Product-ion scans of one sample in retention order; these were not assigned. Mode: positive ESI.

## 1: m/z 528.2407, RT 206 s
peak_mz: 528.2363; 509.2242; 485.2524; 484.2489; 425.1704; 300.1464; 299.1423; 229.0557; 186.0867; 185.0776
Int.: 27; 5; 10; 26; 5; 23; 100; 5; 4; 7

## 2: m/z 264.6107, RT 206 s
peak_mz: 258.1155; 256.0985; 243.0901; 230.0802; 206.1028; 204.9477; 202.9481; 186.0850; 185.0767; 170.9999; 168.0605; 162.9783; 152.9879; 150.0571; 146.0730; 145.0579; 144.0563; 143.0483; 142.0406; 135.0340; 129.0015; 128.0100; 127.0061; 125.9979; 124.9896; 120.0561; 91.0240; 83.0299
Int.: 13; 5; 6; 6; 5; 15; 24; 55; 22; 27; 16; 5; 28; 59; 20; 6; 21; 21; 13; 19; 11; 14; 100; 27; 16; 6; 7; 5

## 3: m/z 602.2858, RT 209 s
peak_mz: 586.2803; 585.2773; 584.2742; 343.1348; 341.1185; 313.1223; 276.1075; 275.1044; 260.0928; 259.1079; 144.0562
Int.: 6; 25; 57; 6; 8; 11; 21; 100; 9; 9; 17

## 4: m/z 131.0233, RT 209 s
peak_mz: 117.0301; 105.0414; 103.0244; 90.0153; 89.0074; 77.0048
Int.: 100; 10; 12; 6; 7; 5

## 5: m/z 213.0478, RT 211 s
peak_mz: 213.0477; 186.0351; 185.0506; 158.0372; 130.0392
Int.: 64; 22; 100; 12; 6

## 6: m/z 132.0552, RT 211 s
peak_mz: 132.0545; 130.0422; 118.0321; 117.0300; 116.0228; 115.0279; 105.0411; 105.0181; 103.0259; 91.0233; 90.0171; 89.0075; 86.0653; 77.0070
Int.: 32; 14; 9; 100; 5; 5; 11; 5; 6; 11; 12; 8; 7; 6

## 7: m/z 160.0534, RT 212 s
peak_mz: 158.0748; 158.0364; 132.0553; 131.0457; 130.0407; 118.0337; 117.0303; 105.0418; 103.0242; 91.0211; 90.0160
Int.: 5; 9; 30; 10; 18; 13; 100; 21; 5; 4; 9

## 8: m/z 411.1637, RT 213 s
peak_mz: 409.2613; 409.2125; 276.1071; 275.1045; 190.0658; 186.0874; 169.0523; 145.0581; 144.0561; 119.0587; 105.0057
Int.: 5; 11; 18; 100; 4; 4; 7; 6; 48; 5; 6

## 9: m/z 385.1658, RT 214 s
peak_mz: 243.0851; 242.0837; 224.0742; 144.0555; 120.0532
Int.: 10; 100; 4; 27; 5

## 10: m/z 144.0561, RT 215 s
peak_mz: 144.0568; 142.0400; 129.0306; 128.0281; 123.9869; 121.9945; 117.0403; 116.0283; 115.0272; 113.0025; 105.0171; 103.0237; 102.0181; 95.0168; 91.0242; 84.9293; 80.9619; 77.0049
Int.: 100; 37; 14; 11; 9; 7; 10; 8; 20; 8; 12; 10; 9; 9; 12; 6; 8; 12

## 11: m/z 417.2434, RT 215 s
peak_mz: 247.1289; 220.1356; 219.1317; 219.0950; 199.1254; 192.1033; 191.0978; 172.1302; 171.1275; 171.0914; 143.0937; 121.0572; 120.0535; 72.0470
Int.: 20; 6; 45; 18; 21; 5; 38; 5; 29; 14; 12; 9; 100; 14

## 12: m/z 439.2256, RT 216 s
peak_mz: 439.2260; 437.2728; 437.2099; 436.3020; 436.2052; 421.2199; 412.2317; 411.2306; 369.1834; 367.2110; 339.1646; 337.1947; 317.1495; 313.1580; 312.1578; 299.1485; 286.1307; 279.1769; 279.1077; 270.1865; 264.1548; 259.0847; 247.1298; 221.0622; 149.0715; 144.0566; 120.0200
Int.: 100; 1; 1; 1; 1; 1; 3; 10; 1; 1; 1; 1; 1; 1; 2; 1; 1; 1; 1; 1; 1; 1; 1; 1; 1; 1; 1

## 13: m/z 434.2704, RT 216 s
peak_mz: 432.1975; 419.1937; 411.2334; 346.2032; 319.1732; 318.1695; 312.1562; 299.1411; 284.1227; 274.1508; 270.1633; 248.1319; 247.1293; 221.0634; 220.1023; 219.1322; 219.0953; 199.1244; 191.0990; 185.0771; 172.1319; 171.1278; 171.0908; 158.0365; 143.0913; 120.0536; 72.0466
Int.: 4; 4; 11; 10; 6; 29; 7; 22; 7; 6; 8; 4; 32; 9; 10; 51; 40; 41; 45; 6; 6; 19; 25; 7; 9; 100; 11

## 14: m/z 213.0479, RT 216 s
peak_mz: 213.0467; 186.0343; 185.0503; 158.0369; 157.0532; 144.0213; 130.0411; 84.9264
Int.: 63; 26; 100; 13; 5; 4; 6; 5

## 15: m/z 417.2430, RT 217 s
peak_mz: 379.2162; 317.1454; 313.1233; 300.1481; 299.1393; 287.1435; 284.1185; 270.1005; 269.0955; 268.0793; 252.0544; 247.1310; 220.1368; 220.0848; 219.1312; 219.0941; 199.1268; 191.0970; 185.0803; 172.0579; 171.1288; 171.0930; 170.0535; 144.0558; 127.0090; 121.0769; 121.0559; 120.0540
Int.: 6; 8; 5; 11; 28; 13; 6; 6; 5; 8; 5; 19; 10; 7; 25; 12; 14; 21; 7; 9; 22; 6; 5; 13; 6; 7; 9; 100

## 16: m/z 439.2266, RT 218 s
peak_mz: 439.2248; 437.2792; 437.2150; 437.1703; 412.2348; 411.2279; 368.1516; 339.1337; 337.1943; 313.1423; 301.1815; 299.1401; 291.1491; 285.1257; 277.1291; 275.1500; 263.1322; 254.1697; 250.0657; 235.1304; 235.1104; 209.0570; 207.0979; 168.0678; 162.0737; 158.0728; 149.0704; 144.0574
Int.: 100; 12; 8; 4; 7; 12; 4; 4; 8; 4; 4; 4; 5; 4; 4; 6; 4; 4; 4; 5; 5; 4; 4; 4; 4; 3; 4; 11

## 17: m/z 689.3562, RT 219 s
peak_mz: 442.2202; 374.1873; 373.1874; 356.1691; 355.1762; 337.1593; 329.1669; 323.1511; 318.1566; 317.1544; 315.1387; 299.1411; 288.1435; 287.1418; 244.1375; 227.1270; 226.1268; 209.0968; 208.1144; 195.0826; 194.0963; 186.0862; 177.0703; 176.0864; 172.0549; 162.0657; 146.0688; 144.0581
Int.: 6; 9; 47; 6; 35; 12; 6; 4; 7; 35; 5; 16; 26; 100; 23; 19; 77; 8; 9; 15; 18; 8; 23; 13; 19; 6; 5; 9

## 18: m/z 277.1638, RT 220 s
peak_mz: 277.1641; 272.1159; 271.1058; 257.0967; 191.0675; 186.0776; 185.0765; 174.0679; 172.0927; 172.0525; 170.0795; 170.0537; 165.0648; 159.0413; 158.0730; 158.0382; 157.0659; 156.0572; 145.0791; 144.0557; 143.0482; 130.0415; 127.0047; 125.9984; 124.9920; 112.9904; 105.0415; 97.9758
Int.: 100; 61; 33; 34; 15; 22; 94; 39; 23; 24; 23; 61; 35; 14; 24; 43; 87; 28; 16; 68; 43; 16; 39; 88; 27; 19; 13; 18

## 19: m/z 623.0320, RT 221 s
peak_mz: 623.0318; 558.0162; 541.0084; 540.0042; 477.9848; 475.9884; 457.9787; 455.9820; 415.9674; 413.9685; 393.9629; 353.9458; 351.9516; 331.9432
Int.: 100; 28; 12; 78; 31; 19; 5; 12; 10; 9; 17; 4; 7; 9

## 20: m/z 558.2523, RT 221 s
peak_mz: 555.3010; 515.2616; 514.2618; 512.3474; 510.3375; 494.3498; 455.1855; 390.2404; 357.1482; 343.1703; 332.1668; 331.1595; 330.1580; 329.1526; 318.1512; 317.1570; 315.1401; 314.1282; 300.1469; 299.1408; 288.1454; 287.1421; 277.1654; 242.1720; 236.1337; 184.0686; 172.0537; 144.0564
Int.: 5; 11; 26; 11; 17; 8; 10; 9; 16; 6; 5; 9; 43; 100; 6; 18; 5; 7; 6; 17; 20; 87; 5; 7; 33; 8; 27; 5

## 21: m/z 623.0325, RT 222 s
peak_mz: 623.0325; 558.0153; 541.0057; 540.0035; 477.9850; 475.9890; 457.9790; 455.9828; 415.9680; 413.9676; 393.9628; 373.9535; 351.9506; 331.9461
Int.: 100; 27; 9; 79; 27; 17; 5; 15; 12; 10; 16; 4; 7; 9

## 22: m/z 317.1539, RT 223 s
peak_mz: 317.1542; 301.1264; 300.1158; 299.1441; 288.1425; 287.1412; 286.1328; 286.0990; 285.1264; 284.1180; 273.1209; 272.1179; 271.1072; 270.1050; 257.0944; 207.0106; 199.0404; 172.0539; 158.0723; 145.0611; 144.0571; 121.0384
Int.: 12; 5; 11; 16; 11; 100; 5; 5; 5; 14; 9; 32; 10; 6; 10; 4; 6; 35; 6; 5; 31; 6

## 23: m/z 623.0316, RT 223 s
peak_mz: 623.0317; 558.0154; 541.0062; 540.0033; 478.9851; 477.9840; 475.9892; 457.9751; 455.9829; 415.9672; 413.9714; 393.9620; 353.9434; 351.9526; 331.9431; 329.9472; 289.9299; 287.9351
Int.: 100; 29; 9; 83; 5; 29; 18; 4; 18; 12; 10; 17; 5; 7; 11; 4; 6; 4

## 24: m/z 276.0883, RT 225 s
peak_mz: 249.0954; 248.0912; 247.0835; 234.0701; 233.0664; 232.0911; 232.0599; 231.0857; 230.0798; 220.0954; 219.0792; 218.0762; 205.0696; 204.0617; 171.0458; 144.0570; 143.0490; 105.0052
Int.: 12; 88; 18; 18; 100; 6; 7; 22; 30; 13; 5; 9; 15; 18; 17; 15; 32; 6

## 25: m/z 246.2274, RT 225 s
peak_mz: 246.2272; 244.1899; 233.0690; 229.2160; 228.2148; 202.1985; 184.1848; 106.0574; 102.0621; 89.0480; 88.0448; 70.0313
Int.: 100; 2; 2; 1; 20; 4; 3; 10; 4; 2; 12; 3

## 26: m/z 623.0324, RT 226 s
peak_mz: 623.0316; 558.0126; 541.0043; 540.0034; 477.9838; 475.9890; 455.9815; 415.9665; 413.9684; 393.9632; 351.9512; 331.9433; 289.9313; 269.9210
Int.: 100; 31; 11; 87; 36; 17; 15; 15; 12; 17; 8; 7; 6; 4

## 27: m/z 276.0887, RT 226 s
peak_mz: 274.1660; 249.0901; 248.0911; 247.0835; 234.0729; 233.1130; 233.0656; 232.0862; 231.0886; 230.0788; 220.0935; 219.0747; 218.0772; 217.0726; 207.0650; 205.0704; 204.0628; 200.0912; 191.0676; 171.0464; 159.0906; 143.0494; 121.0770; 117.0419; 98.9588; 84.9270
Int.: 5; 11; 100; 21; 9; 8; 82; 5; 43; 25; 5; 6; 17; 9; 5; 17; 10; 5; 5; 19; 5; 26; 5; 7; 5; 7

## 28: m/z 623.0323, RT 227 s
peak_mz: 623.0323; 559.0195; 558.0151; 541.0065; 540.0029; 477.9854; 475.9889; 457.9754; 455.9816; 415.9663; 413.9716; 393.9624; 351.9502; 333.9415; 331.9428; 289.9288; 144.0567
Int.: 100; 5; 28; 10; 84; 32; 17; 6; 16; 11; 14; 23; 7; 4; 9; 4; 6

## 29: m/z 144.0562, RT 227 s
peak_mz: 144.0560; 142.0407; 141.0320; 129.0301; 128.0226; 117.0312; 116.0315; 115.0266; 105.0160; 104.0225; 103.0250; 102.0177; 95.0191; 91.0240; 77.0055
Int.: 100; 28; 3; 6; 7; 6; 4; 19; 8; 1; 15; 5; 5; 6; 14

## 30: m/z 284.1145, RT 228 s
peak_mz: 270.1007; 269.0925; 166.0652; 145.0598; 144.0563; 121.0573; 120.0544; 91.0244
Int.: 9; 8; 5; 6; 100; 5; 18; 7

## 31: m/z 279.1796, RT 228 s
peak_mz: 208.9784; 192.9757; 191.0622; 190.9660; 172.9546; 154.9422; 145.0598; 144.0560; 143.0502; 136.9310; 135.0929; 117.0438; 110.9460; 95.0572; 91.0231
Int.: 24; 4; 6; 23; 22; 18; 9; 100; 11; 9; 4; 6; 7; 5; 5

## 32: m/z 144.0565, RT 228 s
peak_mz: 144.0560; 142.0409; 129.0300; 128.0232; 118.0354; 117.0305; 116.0333; 115.0270; 105.0159; 104.0291; 103.0248; 102.0174; 95.0195; 91.0243; 89.0076; 78.0096; 77.0059
Int.: 100; 30; 7; 9; 2; 10; 6; 20; 12; 3; 22; 6; 7; 7; 1; 2; 17

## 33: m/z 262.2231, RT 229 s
peak_mz: 262.2231; 215.2025; 214.1984; 144.0564; 118.0579; 88.0445
Int.: 26; 13; 100; 23; 8; 24

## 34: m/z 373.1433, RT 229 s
peak_mz: 355.1176; 354.1136; 341.1029; 340.0946; 339.0907; 338.0814; 337.0857; 327.1187; 326.1182; 313.0868; 312.0919; 311.0934; 310.0862; 309.0899; 298.1261; 294.0732; 285.0901; 284.0974; 283.0957; 282.0858; 281.0950; 271.1107; 256.0786; 218.0813; 191.0485; 149.0715; 144.0559
Int.: 28; 93; 4; 31; 100; 30; 14; 7; 27; 9; 11; 47; 31; 8; 10; 4; 6; 8; 13; 7; 8; 4; 4; 10; 4; 6; 13

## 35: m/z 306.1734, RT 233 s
peak_mz: 306.1734; 304.1555; 292.1521; 291.1479; 290.1416; 278.1407; 277.1282; 276.1248; 265.1240; 264.1222; 263.1150; 262.1089; 251.1117; 250.1073; 249.0986; 248.0920; 246.1145; 238.1030; 237.0979; 236.0901; 235.0838; 223.0813; 212.0887; 183.0950; 182.0877; 157.0771; 120.0168; 108.0164
Int.: 100; 2; 2; 11; 19; 3; 4; 17; 2; 10; 23; 7; 4; 18; 2; 3; 2; 2; 8; 4; 1; 2; 1; 4; 1; 2; 2; 1

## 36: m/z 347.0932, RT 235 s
peak_mz: 347.0929; 319.0966; 304.1028; 303.0990; 302.0932; 301.0846; 275.1042; 274.0959; 273.0883; 245.0921
Int.: 100; 7; 4; 28; 75; 4; 5; 8; 6; 3

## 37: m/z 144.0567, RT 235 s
peak_mz: 144.0560; 142.0407; 130.0369; 129.0287; 128.0242; 123.9881; 121.9950; 117.0375; 116.0309; 115.0265; 105.0162; 103.0252; 102.0173; 95.0194; 92.0230; 91.0262; 89.0055; 84.9278; 78.9649; 77.0051; 62.9484
Int.: 100; 31; 3; 10; 10; 4; 4; 4; 4; 23; 11; 22; 6; 9; 3; 3; 5; 6; 4; 16; 3

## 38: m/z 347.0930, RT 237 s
peak_mz: 347.0933; 345.1590; 328.0936; 319.1000; 309.1126; 309.0103; 303.0984; 302.0937; 301.1266; 301.0859; 275.1032; 274.0966; 273.0897; 247.1100; 159.0905; 144.0578; 79.0218
Int.: 100; 4; 4; 14; 7; 4; 22; 82; 4; 3; 12; 5; 5; 3; 4; 6; 3

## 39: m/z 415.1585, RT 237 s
peak_mz: 415.1627; 413.1661; 300.1459; 299.1418; 285.1191; 284.1194; 144.0578
Int.: 7; 4; 31; 100; 10; 34; 6

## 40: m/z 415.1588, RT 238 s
peak_mz: 300.1454; 299.1421; 285.1214; 284.1176; 144.0559
Int.: 20; 100; 12; 44; 5

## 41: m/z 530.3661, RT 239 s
peak_mz: 530.3637; 528.3874; 527.3787; 513.3566; 512.3520; 494.3461; 430.2762; 390.2407; 237.1344; 236.1326
Int.: 9; 4; 8; 9; 22; 10; 8; 11; 9; 100

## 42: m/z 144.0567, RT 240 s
peak_mz: 144.0562; 142.0406; 129.0193; 128.0232; 126.0205; 121.9928; 117.0347; 115.0267; 105.0144; 103.0250; 102.0177; 95.0186; 91.0233; 84.9273; 84.0159; 77.0056
Int.: 100; 38; 4; 16; 4; 6; 6; 19; 9; 42; 12; 12; 7; 6; 4; 18

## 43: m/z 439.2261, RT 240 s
peak_mz: 439.2257; 437.2761; 437.1795; 411.2284; 383.1564; 341.1970; 338.1996; 337.1915; 299.1411; 291.1671; 284.1628; 283.1556; 266.1557; 265.1465; 249.1440; 239.1247; 237.1501; 233.1124; 223.1278; 221.1153; 195.0982; 191.0850; 170.0720; 165.0338; 144.0589; 143.0603; 137.0348; 105.0406
Int.: 100; 4; 4; 7; 3; 3; 3; 11; 4; 4; 6; 17; 5; 9; 5; 5; 5; 4; 4; 3; 3; 4; 6; 4; 6; 3; 4; 3

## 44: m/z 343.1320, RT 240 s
peak_mz: 343.1290; 299.1388; 219.0690; 200.0477; 199.0405; 173.1125; 172.0531; 165.0448; 160.9945; 158.0760; 144.0566; 135.0942; 84.9273
Int.: 11; 9; 4; 6; 100; 5; 6; 4; 4; 10; 5; 8; 6

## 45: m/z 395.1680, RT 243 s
peak_mz: 276.1076; 275.1041; 169.0547; 145.0599; 144.0562
Int.: 20; 100; 8; 10; 76

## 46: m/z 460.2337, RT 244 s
peak_mz: 444.2260; 443.2271; 442.2226; 428.2052; 427.1972; 426.1951; 412.1745; 311.1437; 301.1536; 300.1457; 299.1418; 298.1307; 297.1257; 287.1388; 286.1267; 285.1242; 284.1183; 235.1539; 174.0704; 172.0538; 159.0767; 158.0741; 147.0766; 146.0719; 144.0566
Int.: 6; 25; 78; 6; 12; 5; 5; 20; 4; 26; 100; 13; 31; 5; 7; 17; 33; 10; 20; 20; 7; 51; 5; 22; 16

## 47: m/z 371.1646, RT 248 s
peak_mz: 371.1647; 354.1095; 353.1007; 352.0992; 342.1141; 331.1736; 328.0970; 327.0879; 325.0856; 315.0995; 314.1259; 300.1063; 299.1401; 299.0948; 297.0894; 283.0720; 282.0738; 226.1252; 225.0483; 223.0709; 196.0484; 186.0777; 173.1141; 151.0520; 145.0613; 145.0404; 135.0550; 120.9480
Int.: 100; 3; 11; 27; 13; 1; 2; 6; 2; 2; 2; 1; 2; 5; 2; 1; 1; 1; 1; 2; 1; 1; 2; 1; 1; 1; 2; 1

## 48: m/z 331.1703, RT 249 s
peak_mz: 331.1700; 317.1474; 316.1450; 315.1383; 314.1342; 302.1255; 301.1208; 300.1473; 300.1151; 299.1417; 298.1348; 287.1038; 286.1296; 285.1250; 284.1187; 271.1102; 188.0867; 187.0732; 186.0713; 174.0695; 172.0916; 172.0526; 170.0754; 159.0777; 158.0732; 156.0583; 144.0574; 129.0425
Int.: 100; 6; 32; 25; 3; 8; 29; 13; 3; 29; 2; 3; 4; 10; 20; 3; 3; 4; 23; 10; 6; 3; 5; 5; 31; 4; 12; 2

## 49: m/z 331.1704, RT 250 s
peak_mz: 331.1711; 329.1573; 317.1475; 316.1448; 315.1382; 302.1278; 301.1216; 300.1481; 300.1183; 299.1422; 298.1291; 287.1414; 287.1024; 286.1278; 286.0963; 285.1232; 284.1188; 283.1106; 186.0715; 174.0717; 172.0903; 172.0531; 170.0741; 160.0562; 159.0780; 158.0737; 144.0563; 143.0483
Int.: 100; 5; 9; 33; 28; 11; 34; 18; 6; 48; 6; 7; 8; 5; 6; 15; 26; 7; 32; 11; 9; 8; 7; 6; 8; 35; 13; 5

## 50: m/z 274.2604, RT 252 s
peak_mz: 274.2603; 257.2512; 256.2484; 230.2311; 212.2198; 106.0578; 102.0622; 88.0449; 70.0314
Int.: 100; 2; 18; 3; 2; 9; 4; 8; 2

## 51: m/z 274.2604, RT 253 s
peak_mz: 274.2601; 257.2516; 256.2489; 230.2307; 212.2195; 106.0576; 102.0620; 88.0447; 70.0315
Int.: 100; 3; 18; 4; 1; 10; 4; 10; 3

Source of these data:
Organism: Tricholoma dulciolens
Instrument: impact HD
Extract: methanol
Setting: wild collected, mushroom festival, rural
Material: mushroom fruiting body tissue
Dataset: Mount Pisgah Mushrooms 2019 Samples
Accession: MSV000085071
